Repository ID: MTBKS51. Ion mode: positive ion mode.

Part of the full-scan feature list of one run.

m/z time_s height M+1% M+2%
186.963 9 4.4e1 - -
186.964 17 4.4e1 - -
102.018 18 3.6e1 - -
118.949 28 4.3e1 - -
128.957 33 5.4e1 - -
143.966 34 4.3e1 - -
118.947 37 4.5e1 - -
186.963 38 4.3e1 - -
112.116 40 5.3e1 10 -
129.145 42 4.6e1 - -
151.041 43 1.3e2 - -
214.924 43 6.3e1 - -
384.930 43 6.3e1 - -
105.007 43 5.3e1 - -
133.005 43 4.9e1 - -
255.945 43 4.5e1 - -
383.931 43 4.1e1 - -
198.946 43 1.6e2 21 -
114.993 43 1.3e2 - -
125.992 43 1.2e2 - -
224.997 43 1.1e2 - -
225.993 43 9.9e1 - -
202.978 43 8.3e1 - -
151.958 43 7.1e1 20 57
268.953 43 6.8e1 - -
184.969 43 6.6e1 - -
100.029 43 6.2e1 - -
105.967 43 4.3e1 - -
270.955 43 4.2e1 - -
224.911 43 4.2e1 - -
216.959 43 4.1e1 - -
239.973 43 3.9e1 - -
638.876 43 3.8e1 - -
130.022 43 3.7e1 - -
263.941 44 8.3e1 - -
149.960 44 8.0e1 - -
123.045 44 7.3e1 - -
222.915 44 5.1e1 - -
413.884 44 5.0e1 - -
132.137 44 3.8e1 - -
1306.344 47 1.7e2 - -
1047.501 47 7.9e1 - -
291.859 47 1.6e2 - -
294.852 47 1.4e2 - -
887.523 47 1.1e2 - -
376.812 47 7.8e1 - -
207.900 47 7.2e1 - -
601.768 48 1.2e2 - -
184.081 50 1.3e2 - -
131.059 50 8.3e1 - -
348.788 50 6.8e1 - -
106.055 50 4.6e1 - -
105.115 51 1.1e2 - -
104.361 51 1.1e2 - -
133.067 51 8.7e1 - -
104.406 51 7.0e1 - -
120.071 51 3.7e1 - -
214.069 52 1.1e2 - -
102.059 52 9.8e1 - -
159.083 52 1.4e2 - -
149.072 52 3.7e1 - -
455.123 54 1.4e2 - -
405.016 54 4.1e1 - -
323.080 55 1.4e2 - -
482.034 55 1.0e2 - -
117.078 55 1.4e2 - -
448.169 55 1.2e2 - -
1201.234 55 1.2e2 - -
824.146 55 1.0e2 - -
203.156 55 1.0e2 - -
707.191 55 7.2e1 - -
176.115 55 6.3e1 - -
157.022 55 5.3e1 - -
1545.368 55 5.2e1 - -
837.129 56 1.6e2 - -
145.056 56 1.5e2 - -
739.162 56 1.3e2 - -
163.065 56 1.3e2 - -
475.181 56 9.1e1 - -
133.065 56 9.0e1 - -
265.025 56 8.1e1 - -
489.196 56 8.1e1 - -
505.177 56 7.9e1 - -
821.181 56 7.1e1 - -
115.044 56 7.0e1 - -
738.150 56 7.0e1 - -
545.134 56 6.8e1 - -
249.045 56 6.2e1 - -
106.054 56 4.7e1 - -
134.054 56 4.1e1 - -
953.226 56 3.8e1 - -
522.200 56 3.6e1 - -
385.093 56 3.6e1 - -
109.032 56 3.5e1 - -
141.023 56 1.7e2 - -
859.120 56 1.3e2 - -
495.018 56 1.2e2 - -
337.094 56 1.0e2 - -
365.106 56 8.4e1 - -
189.046 56 8.2e1 - -
